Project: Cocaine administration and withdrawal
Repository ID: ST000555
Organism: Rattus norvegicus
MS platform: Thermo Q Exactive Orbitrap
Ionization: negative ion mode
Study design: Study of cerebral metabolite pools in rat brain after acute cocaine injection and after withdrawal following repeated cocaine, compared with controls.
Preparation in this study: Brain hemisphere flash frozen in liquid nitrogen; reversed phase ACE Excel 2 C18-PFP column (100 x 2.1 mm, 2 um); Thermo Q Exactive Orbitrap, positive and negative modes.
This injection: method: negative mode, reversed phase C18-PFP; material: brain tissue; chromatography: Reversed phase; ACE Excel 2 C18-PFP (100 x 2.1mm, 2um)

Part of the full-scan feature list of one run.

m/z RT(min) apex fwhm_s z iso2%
883.7 0.66 2.5e4 6 - -
602.8 0.66 2.5e4 4 - -
893.8 0.66 2.4e4 3 1 -
432.0 0.66 2.4e4 3 - -
838.5 0.66 2.4e4 3 - -
972.9 0.66 2.3e4 3 - -
418.7 0.66 2.3e4 3 - -
217.1 0.66 2.3e4 5 - -
772.9 0.66 2.2e4 4 - -
370.0 0.66 2.2e4 4 - -
703.4 0.66 2.2e4 4 - -
928.9 0.66 2.1e4 4 1 -
371.0 0.66 2.1e4 4 - -
948.4 0.66 2.1e4 3 1 -
585.8 0.66 2.1e4 4 - -
938.6 0.66 2.1e4 2 - -
524.9 0.66 2.0e4 4 - -
865.3 0.66 2.0e4 3 - -
517.0 0.66 2.0e4 4 - -
782.0 0.66 2.0e4 3 - -
601.1 0.66 2.0e4 4 - -
927.6 0.66 2.0e4 5 - -
588.0 0.66 2.0e4 4 - -
758.9 0.66 1.9e4 7 - -
588.9 0.66 1.9e4 4 - -
678.1 0.66 1.9e4 5 - -
616.1 0.66 1.8e4 4 - -
808.5 0.66 1.8e4 4 - -
919.5 0.66 1.8e4 3 - -
696.1 0.66 1.7e4 5 - -
867.0 0.66 1.7e4 6 1 -
600.0 0.66 1.7e4 4 - -
922.6 0.66 1.7e4 5 - -
597.9 0.66 1.6e4 5 - -
553.8 0.66 1.6e4 4 - -
876.0 0.66 1.6e4 7 - -
512.9 0.66 1.6e4 4 - -
645.7 0.66 1.6e4 3 - -
877.0 0.66 1.6e4 5 - -
275.2 0.66 1.5e4 4 - -
549.0 0.66 1.5e4 8 - -
268.0 0.67 4.6e4 3 - -
331.1 0.67 4.0e4 3 - -
222.1 0.67 3.9e4 4 - -
131.1 0.67 3.9e4 3 - -
149.1 0.67 3.6e4 3 - -
306.1 0.67 3.4e4 3 - -
743.7 0.67 3.3e4 4 - -
130.1 0.67 3.2e4 2 - -
442.9 0.67 3.2e4 5 - -
402.1 0.67 3.1e4 3 - -
310.1 0.67 2.9e4 4 - -
914.3 0.67 2.7e4 3 1 -
277.0 0.67 2.7e4 2 - -
202.9 0.67 2.5e4 4 - -
153.1 0.67 2.3e4 3 - -
408.0 0.67 2.3e4 3 - -
618.5 0.67 2.2e4 5 - -
700.4 0.67 2.2e4 4 - -
544.0 0.67 2.2e4 6 - -
764.8 0.67 2.0e4 3 - -
690.8 0.67 2.0e4 4 - -
491.9 0.67 2.0e4 5 - -
846.4 0.67 2.0e4 4 - -
913.1 0.67 1.9e4 3 - -
422.9 0.67 1.9e4 4 - -
739.8 0.67 1.9e4 4 - -
780.1 0.67 1.9e4 2 - -
923.6 0.67 1.8e4 3 1 -
583.9 0.67 1.8e4 3 - -
590.0 0.67 1.8e4 3 - -
859.9 0.67 1.8e4 3 - -
831.1 0.67 1.8e4 4 - -
925.9 0.67 1.7e4 3 - -
998.8 0.67 1.7e4 3 - -
952.9 0.67 1.6e4 6 - -
226.0 0.67 1.6e4 4 - -
687.8 0.67 1.5e4 3 - -
423.9 0.67 1.5e4 4 - -
689.8 0.67 1.5e4 4 - -
416.9 0.67 1.5e4 3 - -
643.0 0.67 1.4e4 5 - -
619.9 0.67 1.4e4 5 - -
721.9 0.67 1.4e4 7 - -
667.8 0.67 1.4e4 4 - -
231.1 0.67 1.4e4 3 - -
735.8 0.67 1.1e4 4 - -
123.2 0.68 4.3e4 2 - -
411.0 0.68 4.0e4 3 - -
321.0 0.68 3.5e4 3 - -
350.0 0.68 3.3e4 4 - -
904.6 0.68 2.9e4 3 - -
396.2 0.68 2.8e4 3 - -
525.9 0.68 2.7e4 4 1 -
157.0 0.68 2.6e4 2 - -
584.8 0.68 2.6e4 4 - -
638.9 0.68 2.6e4 4 - -
965.0 0.68 2.5e4 3 - -
408.8 0.68 2.4e4 2 - -
274.1 0.68 2.3e4 4 - -
